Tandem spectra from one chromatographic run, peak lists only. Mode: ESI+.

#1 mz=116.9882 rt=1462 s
mass/charge;RelativeIntensity (%)
98.0677;2
98.0956;1
99.0448;8
100.0528;2
100.0774;28
100.1137;100
100.9971;3
101.0657;2
114.0555;2
115.0575;19

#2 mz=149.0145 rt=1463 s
mass/charge;RelativeIntensity (%)
98.9777;10
103.0559;22
105.0350;33
105.0719;12
107.0754;10
113.0606;11
115.0413;14
115.0762;8
116.0723;36
116.9879;13
117.0722;8
121.0312;9
121.0667;12
121.1040;18
130.0530;20
130.0884;11
131.0510;100
132.0603;10
132.0843;8
132.1036;54
133.0656;13
134.9980;18

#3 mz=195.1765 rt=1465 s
mass/charge;RelativeIntensity (%)
107.0873;9
121.0664;6
121.1032;27
131.0042;15
135.1192;7
137.1348;10
149.0148;48
161.0991;23
162.9620;10
163.0044;6
163.0425;25
163.0781;21
166.9889;5
167.0258;100
167.0706;6
177.0103;17
177.1669;75
178.1697;7
179.1097;13
180.9739;8
181.0115;18
185.0361;10

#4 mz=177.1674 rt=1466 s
mass/charge;RelativeIntensity (%)
101.0618;8
107.0881;14
111.0459;22
115.0777;23
117.0726;10
121.1032;44
129.0567;69
131.0032;10
131.0884;14
135.1189;8
141.0928;8
143.0725;19
145.0374;9
149.0251;100
158.9654;12
159.0828;22
161.0856;21
162.9620;16
163.0484;89
164.0491;16
167.0262;40
177.1668;43

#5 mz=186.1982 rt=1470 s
mass/charge;RelativeIntensity (%)
105.0715;24
107.0875;79
109.0670;13
109.1033;55
111.0822;17
115.1251;8
121.1027;8
123.1192;52
129.1415;8
133.1033;100
134.1067;7
141.0162;73
141.1404;33
151.1145;48
153.0096;8
155.1555;9
159.0274;9
169.0915;7
169.1253;16
172.9806;13
173.1208;8
186.1966;15

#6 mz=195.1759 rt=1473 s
mass/charge;RelativeIntensity (%)
107.0874;12
109.1029;5
113.0979;6
121.0676;5
121.1033;35
131.0041;13
135.1195;9
137.1349;12
149.0146;40
161.0994;19
162.9624;9
163.0425;21
163.0784;17
167.0258;81
177.0107;14
177.1673;100
178.1712;8
179.1102;12
180.9762;5
181.0134;15
185.0374;8
195.1765;5

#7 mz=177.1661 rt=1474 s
mass/charge;RelativeIntensity (%)
101.0613;9
107.0873;24
109.1026;9
111.0466;22
115.0772;24
117.0724;11
121.1033;75
129.0569;62
131.0885;20
135.1183;16
143.0729;19
145.0373;9
149.0251;100
150.0290;9
158.9653;12
159.0835;20
161.0838;22
162.9611;15
163.0483;99
164.0488;16
167.0260;42
177.1669;71

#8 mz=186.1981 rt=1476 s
mass/charge;RelativeIntensity (%)
105.0720;24
107.0874;82
109.0663;15
109.1033;61
111.0830;16
114.0934;11
123.0825;8
123.1192;52
133.1039;98
134.9986;8
137.0990;8
141.0164;100
141.1409;27
151.1145;49
153.0105;8
155.1571;9
158.9641;9
169.0905;8
169.1248;18
172.9801;14
173.1207;10
186.1958;15

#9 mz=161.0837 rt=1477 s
mass/charge;RelativeIntensity (%)
101.0616;39
105.0714;6
111.0460;26
115.0562;12
115.0773;41
116.0740;13
117.0720;17
119.0871;8
125.0982;10
127.0369;10
127.0786;11
129.0318;9
129.0570;77
129.0917;8
130.0546;12
133.0672;100
134.0701;9
143.0859;14
143.1087;20
144.0676;65
144.1098;7
151.0476;10

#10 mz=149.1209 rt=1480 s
mass/charge;RelativeIntensity (%)
98.9783;9
103.0566;20
105.0356;42
105.0729;11
107.0872;9
113.0627;10
114.0936;14
115.0412;13
115.0766;13
116.0736;27
117.0736;11
121.0314;9
121.0671;9
121.1026;21
130.0886;10
131.0518;100
131.0865;15
132.0609;11
132.0813;13
132.1042;62
133.0656;17
134.9983;14

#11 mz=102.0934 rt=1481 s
mass/charge;RelativeIntensity (%)
101.0812;16
102.0932;100
102.1298;49

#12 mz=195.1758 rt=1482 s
mass/charge;RelativeIntensity (%)
107.0874;11
109.1028;5
113.0980;6
121.1034;37
131.0041;11
135.1189;8
137.1348;13
149.0151;35
161.0993;18
162.9624;8
163.0426;18
163.0779;15
167.0259;68
167.0722;5
177.0099;12
177.1672;100
178.1705;8
179.1099;10
180.9753;6
181.0133;13
185.0364;7
195.1772;5

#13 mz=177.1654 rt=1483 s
mass/charge;RelativeIntensity (%)
101.0613;8
107.0871;24
111.0461;16
115.0774;24
117.0717;10
121.1029;64
129.0569;64
131.0036;9
131.0880;15
135.1191;14
143.0724;23
144.0689;10
145.0384;9
149.0249;87
158.9663;9
159.0824;18
161.0847;23
162.9630;14
163.0481;100
164.0487;14
167.0263;45
177.1672;67

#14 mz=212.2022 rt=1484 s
mass/charge;RelativeIntensity (%)
107.0874;27
109.1033;19
121.1033;83
133.0885;35
135.1189;24
137.1341;20
149.0146;15
149.0620;18
153.0102;11
166.9893;12
167.0250;33
177.0100;10
177.1270;12
177.1674;100
178.1705;9
179.0260;25
180.0301;11
181.0053;13
183.0207;12
195.0199;37
195.1251;46
197.0363;10

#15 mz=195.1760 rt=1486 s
mass/charge;RelativeIntensity (%)
107.0872;13
109.1031;5
113.0979;5
121.1032;37
131.0037;9
135.1190;9
137.1349;14
149.0148;26
161.0987;12
162.9622;6
163.0426;15
163.0771;12
167.0261;54
167.0725;4
177.0108;10
177.1672;100
178.1710;9
179.1100;7
180.9758;4
181.0123;10
185.0365;5
195.1767;5

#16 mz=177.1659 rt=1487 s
mass/charge;RelativeIntensity (%)
101.0611;8
107.0872;26
109.1033;12
111.0460;20
115.0772;23
117.0731;12
121.1032;69
129.0571;54
131.0026;8
131.0874;14
135.1194;14
143.0723;19
145.0376;10
149.0253;92
158.9667;9
159.0836;19
161.0845;21
162.9609;13
163.0481;100
164.0498;13
167.0269;34
177.1671;83

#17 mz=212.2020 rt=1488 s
mass/charge;RelativeIntensity (%)
107.0875;27
109.1030;20
113.0985;8
121.1032;90
133.0882;20
135.1191;23
137.1349;21
139.1140;8
149.0152;8
149.0627;12
149.1350;7
153.0095;7
166.9897;7
167.0262;18
177.0105;7
177.1286;8
177.1670;100
178.1709;10
179.0255;13
183.0215;7
195.0200;19
195.1252;30

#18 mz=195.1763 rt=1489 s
mass/charge;RelativeIntensity (%)
107.0874;12
109.1031;5
113.0984;6
121.1033;34
131.0039;11
135.1190;8
137.1350;13
149.0147;32
161.0995;13
162.9623;6
163.0426;16
163.0772;14
166.9894;4
167.0259;65
177.0099;11
177.1671;100
178.1704;8
179.1100;9
180.9750;4
181.0124;14
185.0361;6
195.1764;4

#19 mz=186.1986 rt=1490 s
mass/charge;RelativeIntensity (%)
105.0718;30
107.0876;96
109.0669;20
109.1031;60
111.0821;22
114.0931;10
115.1246;11
123.0822;10
123.1187;58
125.0976;10
133.1034;97
141.0160;100
141.1410;31
151.0785;11
151.1145;54
155.0327;10
155.1577;13
159.0274;11
169.0885;11
169.1259;17
172.9804;16
186.1973;18

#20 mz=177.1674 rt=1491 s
mass/charge;RelativeIntensity (%)
101.0614;8
107.0870;22
111.0453;17
112.9924;7
115.0778;21
117.0724;12
121.1034;53
129.0572;70
131.0033;9
131.0880;16
135.1191;14
143.0726;19
145.0367;9
149.0250;100
158.9651;10
159.0826;19
161.0849;24
162.9614;16
163.0482;92
164.0487;15
167.0258;38
177.1662;62

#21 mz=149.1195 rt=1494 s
mass/charge;RelativeIntensity (%)
103.0560;26
105.0354;47
105.0712;13
107.0742;10
107.0857;7
113.0625;7
114.0923;10
115.0415;23
115.0749;10
116.0724;27
116.9861;10
117.0587;9
121.0314;10
121.0669;10
121.1033;19
122.0992;8
131.0518;100
132.0556;10
132.0818;13
132.1043;58
133.0659;15
134.9993;16

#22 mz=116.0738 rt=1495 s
mass/charge;RelativeIntensity (%)
97.0851;1
100.0800;1
114.0024;1
116.0728;100

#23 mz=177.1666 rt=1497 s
mass/charge;RelativeIntensity (%)
101.0617;11
107.0874;22
111.0466;17
115.0781;24
117.0713;11
121.1034;62
129.0571;65
131.0874;15
135.1190;12
141.0931;7
143.0737;17
145.0363;10
149.0251;83
150.0284;9
158.9650;10
159.0837;16
161.0859;19
162.9608;15
163.0481;100
164.0496;12
167.0260;33
177.1671;68

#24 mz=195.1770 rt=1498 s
mass/charge;RelativeIntensity (%)
107.0875;12
121.0673;5
121.1035;34
131.0036;15
135.1188;8
137.1348;14
149.0149;51
161.0990;18
162.9620;8
163.0033;6
163.0427;24
163.0781;21
166.9883;8
167.0261;96
167.0735;6
177.0107;16
177.1671;100
178.1706;8
179.1097;11
180.9748;6
181.0135;20
185.0368;9

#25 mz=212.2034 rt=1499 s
mass/charge;RelativeIntensity (%)
107.0873;27
109.1029;16
121.1033;86
133.0884;30
134.9982;8
135.1190;24
137.1350;21
139.1145;8
149.0147;13
149.0621;16
153.0092;12
166.9890;12
167.0246;27
177.1265;8
177.1670;100
178.1709;9
179.0265;19
180.0302;10
181.0056;11
183.0203;8
195.0200;29
195.1253;39

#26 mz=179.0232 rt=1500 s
mass/charge;RelativeIntensity (%)
105.0355;43
111.0470;9
115.0777;12
119.0873;24
121.0666;12
129.0566;21
133.0195;9
133.0361;10
133.0669;10
143.0726;10
151.0323;27
151.0429;28
161.0314;26
161.0613;16
161.0971;21
161.1345;15
163.0783;36
163.1355;12
165.0112;54
165.0416;34
169.0414;15
179.0265;100

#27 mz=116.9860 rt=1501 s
mass/charge;RelativeIntensity (%)
98.0744;4
98.0984;1
98.9894;1
99.0456;8
100.0777;31
100.1138;100
100.9952;6
101.0610;4
102.0944;1
106.0122;2
106.0552;1
115.0561;22

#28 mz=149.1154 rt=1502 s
mass/charge;RelativeIntensity (%)
98.9772;8
103.0569;24
105.0358;43
105.0724;17
106.0693;7
107.0765;8
107.0862;10
114.0924;8
115.0402;14
115.0774;11
116.0736;31
116.9881;12
121.0312;13
121.0685;13
121.1041;18
131.0511;100
131.0821;13
132.0547;12
132.0819;16
132.1043;65
133.0660;14
135.0003;21

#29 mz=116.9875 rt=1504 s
mass/charge;RelativeIntensity (%)
98.9894;1
99.0458;3
99.0782;2
100.0767;28
100.1136;100
101.0623;4
102.0000;1
115.0566;13

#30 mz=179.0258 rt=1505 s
mass/charge;RelativeIntensity (%)
105.0355;48
111.0465;11
115.0775;9
119.0876;23
121.0673;17
129.0570;25
133.0199;9
133.0337;9
143.0742;9
146.9993;8
151.0318;31
161.0322;26
161.0619;13
161.0981;24
161.1359;17
163.0787;47
163.1353;11
165.0103;48
165.0406;27
166.0060;8
169.0424;14
179.0264;100

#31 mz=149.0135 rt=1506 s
mass/charge;RelativeIntensity (%)
98.9784;10
103.0565;27
105.0352;48
105.0703;15
107.0790;9
114.0942;11
115.0407;18
115.0751;14
116.0724;37
116.9884;12
121.0315;10
121.0676;11
121.1035;24
130.0526;17
130.0855;13
131.0518;100
131.0868;18
132.0541;14
132.0831;17
132.1042;60
133.0663;14
134.9987;21

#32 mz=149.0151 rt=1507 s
mass/charge;RelativeIntensity (%)
103.0557;26
105.0359;56
105.0709;19
107.0755;14
113.0614;13
114.0930;15
115.0405;18
115.0781;14
116.0724;40
116.9882;14
117.0593;11
121.0302;10
121.0672;12
121.1042;24
122.1011;14
130.0524;21
130.0876;15
131.0522;100
131.0846;20
132.1043;84
133.0655;14
134.9980;23

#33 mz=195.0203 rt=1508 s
mass/charge;RelativeIntensity (%)
98.9773;5
107.0871;7
121.1033;22
131.0039;15
135.1194;5
137.1349;8
149.0150;50
161.0993;10
162.9622;9
163.0012;6
163.0422;16
163.0787;16
166.9901;9
167.0259;100
167.0708;5
177.0109;17
177.1673;58
179.1098;7
180.9734;6
181.0114;17
185.0366;8
195.0203;44

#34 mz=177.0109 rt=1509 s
mass/charge;RelativeIntensity (%)
107.0874;8
111.0460;10
115.0773;14
116.0717;6
117.0736;9
121.1033;27
127.0523;6
129.0568;18
131.0036;9
131.0875;13
141.0921;6
143.0731;11
144.0684;8
145.0369;8
149.0249;75
158.9662;9
159.0822;16
161.0851;13
162.9611;13
163.0480;100
164.0491;10
167.0261;41

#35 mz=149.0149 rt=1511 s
mass/charge;RelativeIntensity (%)
103.0570;20
105.0351;39
105.0722;14
107.0754;10
113.0606;14
114.0922;9
115.0398;23
115.0753;12
116.0734;44
116.9883;16
121.1030;22
122.1000;10
130.0522;19
130.0886;14
131.0518;100
131.0894;17
132.0550;14
132.1041;72
133.0336;10
133.0646;15
134.9991;13
138.9945;15

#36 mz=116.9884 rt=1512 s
mass/charge;RelativeIntensity (%)
98.9880;2
99.0445;4
99.0956;1
100.0778;24
100.1137;100
100.9949;5
101.0599;2
114.0955;1
115.0555;11
115.0939;1

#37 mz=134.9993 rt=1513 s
mass/charge;RelativeIntensity (%)
102.0926;7
103.0412;14
105.0723;10
106.0726;15
107.0506;57
107.0882;24
108.0540;7
108.0830;11
109.0125;100
113.0371;5
115.0539;7
116.0735;36
116.9861;10
117.0731;30
118.0689;11
119.0371;6
119.0877;8
120.0824;7
121.0897;15
121.9690;9
133.0312;22
135.0014;13

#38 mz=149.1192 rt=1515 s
mass/charge;RelativeIntensity (%)
103.0562;22
105.0364;40
105.0723;23
107.0748;13
114.0928;8
115.0409;18
115.0784;14
116.0724;32
116.9878;11
117.0603;12
121.0326;10
121.0676;11
121.1024;15
130.0510;9
131.0524;100
131.0897;18
132.0569;10
132.1033;74
133.0363;9
133.0636;10
133.0904;8
135.0010;16

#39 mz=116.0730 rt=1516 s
mass/charge;RelativeIntensity (%)
97.0650;1
98.0680;1
99.0466;2
100.0780;1
100.1103;1
116.0726;100

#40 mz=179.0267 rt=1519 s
mass/charge;RelativeIntensity (%)
105.0353;58
111.0454;13
115.0783;12
119.0875;24
121.0670;18
129.0563;20
133.0194;9
133.0355;11
133.0670;9
146.9994;10
151.0333;31
151.0429;33
161.0323;29
161.0605;15
161.0977;24
161.1345;16
163.0787;49
163.1351;13
165.0112;55
165.0426;34
169.0420;15
179.0267;100

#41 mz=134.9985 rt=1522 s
mass/charge;RelativeIntensity (%)
105.0721;8
107.0511;4
107.0865;2
109.0125;15
109.0669;5
114.0931;12
115.0561;2
115.0772;5
116.0727;15
117.0723;2
119.0216;3
119.0874;2
120.0466;2
120.0833;2
121.0419;100
121.1016;6
131.0688;2
131.0873;2
132.1040;2
133.0672;7
133.1036;2
134.9995;2

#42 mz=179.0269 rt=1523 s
mass/charge;RelativeIntensity (%)
105.0356;58
111.0468;14
115.0769;15
119.0877;36
121.0663;19
129.0564;18
133.0342;12
133.0663;13
143.0731;13
146.9991;13
151.0299;41
151.0435;37
161.0322;43
161.0605;21
161.0945;27
161.1348;15
163.0789;34
163.1355;12
165.0106;82
166.0073;13
169.0407;14
179.0275;100

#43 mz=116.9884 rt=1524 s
mass/charge;RelativeIntensity (%)
69.0104;2
98.0078;2
98.0713;3
98.9777;2
99.0462;6
100.0779;27
100.1139;100
101.0594;3
101.9999;2
115.0573;13

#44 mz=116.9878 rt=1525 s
mass/charge;RelativeIntensity (%)
98.0655;2
99.0455;5
100.0403;2
100.0561;1
100.0782;20
100.1143;100
100.9941;1
101.0612;4
101.9911;2
115.0035;1
115.0548;9

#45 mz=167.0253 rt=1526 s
mass/charge;RelativeIntensity (%)
98.9779;2
102.9731;3
103.0077;2
105.0353;10
109.0671;2
111.0224;100
116.9879;38
120.0828;15
120.9832;14
121.0195;3
121.0863;4
121.1016;3
134.9989;50
135.0462;5
138.9938;19
139.0299;6
139.0539;10
149.0254;4
149.0616;2
151.1001;3
153.0096;66
167.0257;5

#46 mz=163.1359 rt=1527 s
mass/charge;RelativeIntensity (%)
105.0355;59
107.0747;13
111.0461;15
115.0553;19
115.0776;13
117.0717;52
120.0853;11
120.1026;19
121.0668;65
122.0990;32
127.0778;12
129.0577;24
130.0656;23
131.0213;16
132.0838;27
134.0704;11
144.0697;13
145.0675;77
147.0461;17
147.0719;21
149.0318;100
150.0330;11

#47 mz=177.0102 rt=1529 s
mass/charge;RelativeIntensity (%)
107.0885;10
111.0466;12
115.0773;15
117.0734;9
121.1032;27
129.0575;15
131.0048;8
131.0880;11
135.1186;6
141.0952;6
143.0729;11
144.0673;8
145.0372;8
148.9442;6
149.0242;61
158.9646;8
159.0818;17
161.0859;11
162.9620;11
163.0483;100
164.0482;10
167.0264;47

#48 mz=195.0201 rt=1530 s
mass/charge;RelativeIntensity (%)
107.0874;8
121.0671;5
121.1034;21
131.0040;15
135.1189;5
137.1345;7
149.0147;51
161.0994;18
162.9625;10
163.0034;6
163.0428;23
163.0776;20
166.9888;7
167.0260;100
167.0708;7
177.0105;17
177.1668;62
179.1094;9
180.9748;7
181.0119;17
185.0359;10
195.0203;46

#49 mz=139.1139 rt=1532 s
mass/charge;RelativeIntensity (%)
105.0722;1
121.0419;100
121.1032;10
122.0452;6
139.1143;52

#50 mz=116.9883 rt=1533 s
mass/charge;RelativeIntensity (%)
98.0704;3
99.0455;5
100.0775;31
100.1137;100
101.0251;1
101.0667;5
101.0811;5
101.9212;2
114.0039;1
114.1055;1
115.0559;15
115.0996;3

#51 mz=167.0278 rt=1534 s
mass/charge;RelativeIntensity (%)
98.9770;4
102.9720;4
105.0354;12
107.0883;4
111.0225;98
116.9880;61
120.0831;22
120.9830;22
121.0189;6
121.0864;6
134.9989;83
135.0460;7
138.9938;30
139.0291;9
139.0535;10
149.0185;4
149.0628;4
149.0989;3
150.0949;4
151.1004;5
153.0098;100
167.0258;8

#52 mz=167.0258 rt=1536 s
mass/charge;RelativeIntensity (%)
98.9771;3
102.9728;3
105.0349;12
109.0662;3
111.0226;100
116.9881;46
120.0831;18
120.9832;17
121.0183;5
121.0860;6
121.1024;4
134.9989;59
135.0464;6
138.9939;22
139.0285;8
139.0540;9
149.0249;4
149.0616;3
149.0984;3
151.0990;5
153.0099;82
167.0259;7

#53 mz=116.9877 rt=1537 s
mass/charge;RelativeIntensity (%)
99.0441;6
99.0815;2
100.0786;27
100.1142;100
100.9931;3
101.0603;4
101.9340;2
114.0933;1
114.8838;1
115.0096;1
115.0586;18
116.9853;3

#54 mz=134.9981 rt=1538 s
mass/charge;RelativeIntensity (%)
102.0928;11
103.0401;12
105.0708;9
106.0723;8
107.0507;52
107.0867;18
108.0033;3
108.0826;8
109.0130;100
115.0555;6
116.0722;22
116.9870;9
117.0750;17
118.0729;8
119.0435;3
119.0880;6
120.0820;12
120.9830;5
121.0901;12
121.9680;9
133.0320;16
135.0009;18

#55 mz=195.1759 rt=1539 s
mass/charge;RelativeIntensity (%)
98.9773;5
107.0873;10
121.1035;29
131.0041;17
135.1190;6
137.1349;10
149.0149;52
161.0987;16
162.9625;9
163.0029;7
163.0430;19
163.0775;18
166.9894;8
167.0260;100
167.0682;6
177.0109;18
177.1671;83
178.1707;8
179.1104;11
180.9749;7
181.0132;20
185.0369;10

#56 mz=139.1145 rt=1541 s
mass/charge;RelativeIntensity (%)
105.0716;2
111.0233;1
121.0419;100
121.1029;11
122.0452;5
139.1143;49

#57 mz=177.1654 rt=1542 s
mass/charge;RelativeIntensity (%)
101.0618;8
107.0876;21
109.1033;8
111.0463;16
115.0773;20
117.0722;10
121.1035;51
129.0570;49
131.0044;8
131.0880;13
135.1187;14
143.0728;16
145.0384;9
149.0250;76
158.9678;10
159.0839;18
161.0861;17
162.9621;13
163.0483;100
164.0489;15
167.0276;38
177.1670;59

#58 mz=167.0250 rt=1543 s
mass/charge;RelativeIntensity (%)
98.9770;2
102.9719;4
105.0353;10
107.0878;3
111.0226;100
116.9880;52
120.0830;21
120.9828;20
121.0192;5
121.0867;6
134.9990;67
135.0463;6
138.0336;3
138.9936;24
139.0297;8
139.0531;11
149.0232;4
149.0614;3
150.0949;3
151.0996;3
153.0096;85
167.0267;6

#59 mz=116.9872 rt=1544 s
mass/charge;RelativeIntensity (%)
84.9589;2
98.0864;3
99.0474;7
100.0409;1
100.0771;25
100.1142;100
101.8720;2
102.9877;1
115.0570;19

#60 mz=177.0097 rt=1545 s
mass/charge;RelativeIntensity (%)
107.0875;13
111.0465;10
112.9923;7
115.0774;12
121.1036;37
129.0567;21
131.0033;12
131.0878;10
135.1204;10
141.0930;6
143.0722;11
144.0678;8
145.0380;8
148.9454;6
149.0246;64
158.9662;9
159.0816;17
161.0844;11
162.9615;11
163.0483;100
164.0501;9
167.0260;47

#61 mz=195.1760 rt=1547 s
mass/charge;RelativeIntensity (%)
107.0873;14
109.1034;5
113.0981;5
121.1033;35
125.0976;4
131.0039;11
135.1187;8
137.1352;14
149.0149;30
161.0986;9
162.9621;6
163.0424;13
163.0782;11
166.9898;4
167.0259;62
177.0109;10
177.1672;100
178.1704;9
179.1098;6
181.0132;12
185.0359;6
195.1771;4

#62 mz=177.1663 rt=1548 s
mass/charge;RelativeIntensity (%)
107.0878;33
109.1041;10
111.0455;19
115.0781;22
117.0721;7
121.1035;95
129.0572;46
131.0045;11
131.0888;14
135.1192;19
143.0728;19
144.0679;10
145.0371;10
149.0248;84
158.9656;8
159.0825;20
161.0842;22
162.9599;11
163.0485;97
164.0491;13
167.0272;35
177.1673;100

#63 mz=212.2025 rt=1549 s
mass/charge;RelativeIntensity (%)
107.0875;25
109.1033;19
113.0982;9
121.1033;82
133.0886;23
135.1194;23
137.1350;21
139.1144;8
149.0151;8
149.0623;12
149.1349;7
153.0099;9
166.9893;11
167.0254;20
177.0095;7
177.1674;100
178.1707;8
179.0260;12
181.0061;8
183.0207;8
195.0203;22
195.1253;35

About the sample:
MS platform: Bruker qTOF
Preparation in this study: 1 micromolar amino acid standard mix analysed on a Bruker HD qTOF.
Material: amino acid standard mix, 1 micromolar
Run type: standard
Project: amino acid standard
